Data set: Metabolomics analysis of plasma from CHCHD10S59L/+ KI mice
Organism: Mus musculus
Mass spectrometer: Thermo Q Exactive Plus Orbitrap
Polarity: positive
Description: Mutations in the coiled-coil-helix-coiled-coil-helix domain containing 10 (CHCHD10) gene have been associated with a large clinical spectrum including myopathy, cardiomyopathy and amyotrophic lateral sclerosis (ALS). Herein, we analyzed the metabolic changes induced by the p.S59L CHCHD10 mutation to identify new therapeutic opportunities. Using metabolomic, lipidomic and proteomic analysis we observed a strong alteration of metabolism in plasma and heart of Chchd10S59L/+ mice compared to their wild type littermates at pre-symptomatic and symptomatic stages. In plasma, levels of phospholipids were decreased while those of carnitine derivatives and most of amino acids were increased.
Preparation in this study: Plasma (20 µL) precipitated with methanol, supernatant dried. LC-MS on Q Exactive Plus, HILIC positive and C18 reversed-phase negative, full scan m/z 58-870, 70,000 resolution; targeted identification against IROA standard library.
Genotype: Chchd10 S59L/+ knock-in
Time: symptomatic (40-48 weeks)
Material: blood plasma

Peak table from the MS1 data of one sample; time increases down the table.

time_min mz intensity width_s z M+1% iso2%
1.13 371.102 5.6e5 3 - - -
1.13 598.485 4.6e5 4 - - -
1.13 633.510 4.5e5 3 1 62 -
1.13 735.556 4.5e5 4 - - -
1.13 337.025 4.3e5 3 - - -
1.13 247.243 4.3e5 4 - - -
1.13 273.258 3.9e5 4 - - -
1.13 203.144 3.7e5 5 - - -
1.13 715.533 3.3e5 3 - - -
1.13 297.186 3.3e5 3 - - -
1.14 419.317 1.2e6 3 - - -
1.14 299.201 7.4e5 8 - - -
1.14 369.229 4.5e5 5 - - -
1.14 721.575 4.4e5 4 - - -
1.14 642.532 3.4e5 3 - - -
1.14 584.470 3.2e5 2 - - -
1.14 554.459 3.1e5 3 - - -
1.14 345.171 2.9e5 3 - - -
1.14 431.180 2.0e6 3 1 25 -
1.14 391.285 1.2e6 3 1 25 -
1.14 484.307 1.2e6 3 - - -
1.14 544.365 9.5e5 3 1 45 -
1.14 408.370 6.2e5 3 - - -
1.14 365.321 4.4e5 5 - - -
1.14 313.181 3.9e5 3 - - -
1.14 558.454 3.8e5 3 - - -
1.15 380.338 1.6e6 3 1 21 -
1.15 201.164 5.1e5 7 - - -
1.15 574.449 4.2e5 3 - - -
1.15 137.060 2.9e5 4 - - -
1.15 460.296 1.6e6 3 1 23 -
1.15 395.244 9.6e5 3 - - -
1.15 459.342 3.5e5 3 - - -
1.16 363.312 1.1e6 3 - - -
1.16 488.328 1.0e6 3 - - -
1.16 500.302 7.0e5 2 - - -
1.16 463.379 5.1e5 3 - - -
1.16 606.479 4.9e5 4 - - -
1.16 177.091 4.8e5 5 - - -
1.16 315.160 4.6e5 2 - - -
1.16 366.201 4.5e5 4 - - -
1.16 461.400 4.0e5 3 - - -
1.16 305.176 3.8e5 5 - - -
1.16 423.349 3.6e5 2 - - -
1.16 403.234 3.5e5 2 - - -
1.16 430.289 1.2e6 3 1 32 36
1.16 513.286 1.0e6 3 1 44 -
1.16 379.249 7.1e5 5 - - -
1.16 363.182 5.8e5 4 - - -
1.16 142.159 4.3e5 2 - - -
1.16 251.047 3.7e5 2 - - -
1.17 367.213 9.8e5 9 - - -
1.17 172.116 8.4e5 2 - - -
1.17 481.260 7.6e5 4 1 37 -
1.17 247.133 6.5e5 3 - - -
1.17 229.123 5.2e5 3 - - -
1.17 400.330 5.0e5 2 - - -
1.17 381.192 4.8e5 5 - - -
1.17 299.259 4.7e5 3 - - -
1.17 281.191 4.1e5 3 - - -
1.17 145.065 3.1e5 3 - - -
1.17 291.160 2.9e5 3 - - -
1.17 169.086 1.4e6 5 - - -
1.17 333.171 1.4e6 3 - - -
1.17 207.123 1.0e6 3 - - -
1.17 452.396 1.0e6 2 - - -
1.17 104.063 9.6e5 3 - - -
1.17 187.112 7.5e5 5 - - -
1.17 396.421 7.4e5 2 - - -
1.17 129.091 7.0e5 5 - - -
1.17 223.170 6.2e5 4 - - -
1.17 305.248 5.6e5 2 - - -
1.17 143.107 5.5e5 2 - - -
1.17 281.248 5.5e5 3 - - -
1.17 323.259 5.4e5 2 - - -
1.17 409.380 4.8e5 3 - - -
1.17 201.128 4.0e5 5 - - -
1.17 694.579 3.9e5 2 - - -
1.17 314.270 3.4e5 2 - - -
1.17 445.369 2.2e6 5 1 28 -
1.17 115.055 1.4e6 10 - - -
1.17 516.334 1.4e6 3 - - -
1.17 103.055 1.1e6 5 - - -
1.17 187.097 9.9e5 3 - - -
1.17 478.464 9.8e5 2 - - -
1.17 364.205 9.4e5 2 - - -
1.17 326.233 7.7e5 3 - - -
1.17 249.113 6.7e5 3 - - -
1.17 303.196 6.0e5 4 - - -
1.17 157.123 5.1e5 4 - - -
1.17 217.159 5.1e5 6 - - -
1.17 199.112 5.0e5 2 - - -
1.17 485.011 5.0e5 2 - - -
1.17 97.029 4.9e5 3 - - -
1.17 307.264 4.5e5 3 - - -
1.17 407.338 4.1e5 2 - - -
1.17 207.058 3.0e5 2 - - -
1.18 270.171 1.9e6 2 - - -
1.18 252.160 1.4e6 2 - - -
1.18 165.091 1.3e6 6 - - -
1.18 519.317 1.2e6 7 - - -
1.18 163.076 1.2e6 4 - - -
1.18 399.327 1.2e6 5 - - -
1.18 129.070 1.0e6 7 - - -
1.18 320.195 9.2e5 3 - - -
1.18 384.239 9.1e5 10 - - -
1.18 276.205 8.1e5 3 - - -
1.18 543.345 7.9e5 3 - - -
1.18 359.223 6.5e5 3 - - -
1.18 85.029 6.4e5 2 - - -
1.18 69.034 5.5e5 2 - - -
1.18 257.191 5.1e5 3 - - -
1.18 259.170 4.9e5 3 - - -
1.18 73.029 4.4e5 2 - - -
1.18 395.223 4.3e5 3 - - -
1.18 497.255 4.2e5 2 - - -
1.18 377.233 4.0e5 2 - - -
1.18 205.159 3.6e5 4 - - -
1.18 441.374 3.4e5 2 - - -
1.18 307.227 2.0e6 2 1 20 -
1.18 251.201 2.0e6 3 - - -
1.18 340.264 1.3e6 3 - - -
1.18 422.401 1.2e6 3 - - -
1.18 217.123 9.1e5 5 - - -
1.18 238.144 8.4e5 3 - - -
1.18 235.133 8.0e5 3 - - -
1.18 221.118 5.8e5 5 - - -
1.18 81.034 5.6e5 2 - - -
1.18 99.045 5.5e5 2 - - -
1.18 263.201 5.3e5 3 - - -
1.18 624.501 4.2e5 2 - - -
1.18 224.084 4.2e5 2 - - -
1.18 308.223 3.6e5 3 - - -
1.18 485.580 3.6e5 2 - - -
1.19 116.053 2.0e6 3 - - -
1.19 366.374 1.9e6 2 1 32 -
1.19 131.086 1.8e6 10 - - -
1.19 354.374 1.7e6 3 - - -
1.19 368.390 1.6e6 3 - - -
1.19 413.244 1.5e6 3 - - -
1.19 516.297 1.3e6 3 - - -
1.19 269.212 1.2e6 3 - - -
1.19 256.155 1.1e6 2 - - -
1.19 259.206 9.8e5 3 - - -
1.19 85.065 9.1e5 6 - - -
1.19 213.149 8.5e5 4 - - -
1.19 321.243 7.4e5 4 - - -
1.19 317.176 6.8e5 3 - - -
1.19 221.154 6.1e5 5 - - -
1.19 392.244 6.0e5 3 - - -
1.19 394.405 5.9e5 2 - - -
1.19 399.194 5.7e5 2 - - -
1.19 203.107 5.6e5 4 - - -
1.19 344.244 5.6e5 2 - - -
1.19 450.431 5.2e5 2 - - -
1.19 223.206 4.5e5 2 - - -
1.19 233.154 4.5e5 6 - - -
1.19 251.128 4.2e5 5 - - -
1.19 509.505 3.4e5 1 - - -
1.19 421.318 2.0e6 3 - - -
1.19 321.316 2.0e6 3 1 31 -
1.19 396.348 1.0e6 3 - - -
1.19 207.138 1.0e6 2 - - -
1.19 415.358 1.0e6 3 - - -
1.19 361.332 7.4e5 3 - - -
1.19 464.302 6.9e5 2 - - -
1.19 224.165 6.9e5 2 - - -
1.19 638.518 6.7e5 3 - - -
1.19 249.222 6.1e5 3 - - -
1.19 241.196 5.9e5 6 - - -
1.19 106.074 5.6e5 3 - - -
1.19 301.181 5.3e5 3 - - -
1.19 237.185 5.0e5 2 - - -
1.19 454.173 4.2e5 2 - - -
1.19 489.303 3.3e5 2 - - -
1.20 507.273 1.6e6 4 1 32 -
1.20 211.133 1.2e6 6 - - -
1.20 447.275 9.4e5 3 - - -
1.20 621.628 8.7e5 2 - - -
1.20 227.165 8.4e5 2 - - -
1.20 256.228 8.3e5 2 - - -
1.20 517.300 8.3e5 2 - - -
1.20 523.248 8.2e5 4 - - -
1.20 289.180 7.7e5 9 - - -
1.20 396.385 5.9e5 1 - - -
1.20 71.086 5.3e5 2 - - -
1.20 273.185 5.2e5 3 - - -
1.20 180.147 4.9e5 3 - - -
1.20 325.217 3.9e5 3 - - -
1.20 385.348 1.7e6 9 1 29 -
1.20 83.086 1.3e6 1 - - -
1.20 307.191 1.2e6 4 - - -
1.20 347.316 1.2e6 3 - - -
1.20 235.170 1.1e6 4 - - -
1.20 174.136 8.6e5 2 - - -
1.20 420.385 8.4e5 2 - - -
1.20 99.081 6.9e5 5 - - -
1.20 399.148 6.4e5 4 - - -
1.20 88.022 5.5e5 2 - - -
1.20 92.058 5.2e5 5 - - -
